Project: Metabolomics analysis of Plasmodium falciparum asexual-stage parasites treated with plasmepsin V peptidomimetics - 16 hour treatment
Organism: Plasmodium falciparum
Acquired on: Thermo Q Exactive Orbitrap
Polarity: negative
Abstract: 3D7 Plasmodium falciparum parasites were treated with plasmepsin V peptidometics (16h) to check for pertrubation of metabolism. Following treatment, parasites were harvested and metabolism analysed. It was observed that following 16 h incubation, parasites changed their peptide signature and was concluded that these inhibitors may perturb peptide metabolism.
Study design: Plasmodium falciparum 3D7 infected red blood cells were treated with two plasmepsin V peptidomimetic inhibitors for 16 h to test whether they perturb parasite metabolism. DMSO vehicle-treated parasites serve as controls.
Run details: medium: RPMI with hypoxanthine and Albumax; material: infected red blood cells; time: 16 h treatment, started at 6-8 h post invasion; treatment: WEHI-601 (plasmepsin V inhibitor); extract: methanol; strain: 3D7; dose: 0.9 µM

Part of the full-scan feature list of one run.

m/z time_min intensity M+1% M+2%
362.881 15.16 1.3e5 - -
468.871 15.16 1.1e5 - -
544.782 15.16 6.5e4 - -
508.825 15.16 5.8e4 - -
233.103 15.16 5.5e4 - -
160.975 15.17 1.5e5 - -
116.971 15.17 1.3e5 - -
160.968 15.17 9.5e4 - -
154.894 15.17 9.0e4 - -
154.939 15.17 6.9e4 - -
131.030 15.17 6.1e4 - -
131.064 15.17 5.6e4 - -
198.941 15.17 5.6e4 - -
370.913 15.17 5.5e4 - -
116.946 15.19 2.8e5 - -
160.927 15.19 1.7e5 - -
302.534 15.19 1.4e5 - -
236.821 15.19 1.3e5 - -
644.031 15.20 1.3e5 - -
346.056 15.20 9.7e4 - -
936.558 15.20 5.7e4 - -
463.978 15.22 3.1e5 - -
241.093 15.22 2.0e5 - -
298.070 15.22 1.1e5 - -
568.653 15.22 1.0e5 - -
775.603 15.22 6.4e4 - -
398.952 15.22 6.0e4 - -
118.964 15.24 2.2e5 - -
116.951 15.25 1.8e5 - -
155.919 15.25 1.2e5 - -
223.964 15.25 6.4e4 - -
501.934 15.27 1.1e5 - -
607.078 15.27 9.0e4 - -
295.995 15.27 8.9e4 - -
334.935 15.27 8.7e4 - -
496.891 15.27 6.2e4 - -
298.994 15.28 3.6e5 - -
612.643 15.28 3.4e5 - -
396.935 15.28 1.9e5 - -
116.953 15.28 1.7e5 - -
836.603 15.28 1.4e5 - -
278.968 15.28 7.7e4 - -
436.907 15.28 6.2e4 - -
526.705 15.28 5.7e4 - -
912.513 15.28 5.5e4 - -
296.978 15.30 3.4e5 - -
123.902 15.30 2.1e5 - -
258.038 15.30 1.5e5 - -
113.024 15.30 1.3e5 - -
434.891 15.30 1.1e5 - -
161.046 15.30 9.4e4 - -
252.004 15.30 8.9e4 - -
534.846 15.30 8.5e4 - -
336.950 15.30 7.6e4 - -
321.131 15.30 6.2e4 - -
757.622 15.30 5.9e4 - -
97.984 15.32 1.8e5 - -
625.665 15.32 1.2e5 - -
320.844 15.32 1.1e5 - -
422.952 15.33 1.0e5 - -
707.644 15.33 5.5e4 - -
725.622 15.35 9.3e4 - -
693.623 15.35 6.1e4 - -
756.622 15.35 5.6e4 - -
384.996 15.36 2.8e5 - -
455.752 15.36 7.2e4 - -
227.202 15.36 6.0e4 - -
806.599 15.36 6.0e4 - -
736.645 15.38 2.9e5 - -
676.643 15.38 2.8e5 - -
575.687 15.38 1.7e5 - -
605.687 15.38 1.0e5 - -
694.622 15.38 9.3e4 - -
607.685 15.38 7.8e4 - -
744.599 15.38 6.6e4 - -
639.688 15.38 6.3e4 - -
206.947 15.39 3.4e5 - -
600.729 15.39 1.8e5 - -
224.166 15.39 1.6e5 - -
475.731 15.39 9.6e4 - -
230.086 15.39 9.0e4 - -
173.016 15.39 8.3e4 - -
726.620 15.39 7.2e4 - -
237.124 15.39 6.7e4 - -
255.875 15.39 5.5e4 - -
440.771 15.41 2.1e5 - -
125.900 15.41 1.4e5 - -
700.687 15.41 1.1e5 - -
526.361 15.41 1.0e5 - -
340.814 15.43 2.4e5 - -
116.968 15.43 1.9e5 - -
116.967 15.43 1.3e5 - -
296.824 15.43 1.1e5 - -
706.643 15.43 8.7e4 - -
788.512 15.43 7.0e4 - -
267.039 15.44 2.6e5 - -
712.601 15.44 2.6e5 - -
525.707 15.44 1.5e5 48 -
489.304 15.44 1.4e5 - -
776.600 15.44 1.3e5 - -
399.821 15.44 1.2e5 - -
160.960 15.44 1.2e5 - -
656.665 15.44 1.1e5 - -
344.859 15.44 1.0e5 - -
852.511 15.44 8.7e4 - -
655.665 15.44 8.1e4 - -
236.829 15.44 7.4e4 - -
658.663 15.44 6.5e4 - -
256.870 15.46 3.2e5 - -
116.976 15.46 2.6e5 - -
738.643 15.46 2.2e5 - -
160.975 15.46 1.9e5 - -
244.903 15.46 1.8e5 - -
650.598 15.46 1.7e5 - -
160.927 15.46 1.6e5 - -
606.686 15.46 1.2e5 - -
160.931 15.46 9.5e4 - -
643.643 15.46 7.0e4 - -
616.640 15.46 6.8e4 - -
456.751 15.46 6.3e4 - -
568.730 15.46 5.7e4 - -
1026.380 15.46 5.6e4 - -
458.755 15.46 5.5e4 - -
598.731 15.47 3.6e5 8 -
307.115 15.47 1.4e5 - -
652.597 15.47 1.4e5 - -
236.903 15.47 1.3e5 - -
375.777 15.47 1.2e5 - -
293.831 15.47 1.0e5 - -
366.996 15.47 9.1e4 - -
644.643 15.47 6.7e4 - -
404.951 15.47 6.1e4 - -
154.939 15.47 6.0e4 - -
507.728 15.47 5.8e4 - -
500.772 15.49 2.5e5 - -
116.944 15.49 2.2e5 - -
556.708 15.49 1.2e5 - -
358.800 15.49 1.2e5 - -
876.556 15.49 9.6e4 - -
189.052 15.49 8.5e4 - -
444.815 15.49 6.9e4 - -
936.556 15.49 6.4e4 - -
837.603 15.49 6.0e4 - -
392.784 15.51 2.6e5 - -
116.974 15.51 2.1e5 - -
116.952 15.51 1.6e5 - -
750.557 15.51 1.2e5 - -
505.730 15.51 1.2e5 - -
555.708 15.51 1.1e5 - -
706.645 15.51 1.1e5 - -
136.999 15.51 1.0e5 - -
160.923 15.51 8.8e4 - -
570.651 15.51 7.2e4 - -
227.008 15.51 6.8e4 - -
657.664 15.51 6.4e4 - -
233.078 15.51 6.2e4 - -
129.019 15.52 3.2e5 - -
576.685 15.52 2.6e5 - -
614.642 15.52 2.0e5 - -
261.909 15.52 1.4e5 - -
171.041 15.52 1.2e5 - -
888.469 15.52 1.1e5 - -
724.622 15.52 1.1e5 - -
587.708 15.52 9.4e4 - -
890.467 15.52 9.0e4 - -
678.640 15.52 8.4e4 - -
310.839 15.52 8.3e4 - -
856.579 15.52 6.8e4 - -
677.644 15.52 6.7e4 - -
594.664 15.52 6.7e4 - -
236.836 15.54 1.5e5 - -
233.935 15.54 1.4e5 - -
540.727 15.54 1.4e5 - -
239.968 15.54 1.2e5 - -
334.126 15.54 1.1e5 - -
420.800 15.54 9.7e4 - -
775.601 15.54 8.2e4 - -
613.644 15.54 5.7e4 - -
240.857 15.55 3.4e5 - -
97.984 15.55 1.9e5 - -
698.689 15.55 1.8e5 - -
378.770 15.55 1.4e5 - -
160.935 15.55 1.4e5 - -
315.880 15.55 1.2e5 - -
354.828 15.55 1.1e5 - -
800.643 15.55 1.0e5 - -
624.666 15.55 1.0e5 - -
217.919 15.55 1.0e5 - -
460.818 15.55 7.9e4 - -
687.666 15.55 7.6e4 - -
381.858 15.55 7.4e4 - -
705.644 15.55 7.3e4 - -
290.100 15.55 7.1e4 - -
323.893 15.55 6.9e4 - -
268.010 15.55 6.7e4 - -
783.550 15.55 5.8e4 - -
162.954 15.57 2.8e5 - -
131.083 15.57 2.2e5 - -
130.087 15.57 1.1e5 - -
487.751 15.57 1.1e5 - -
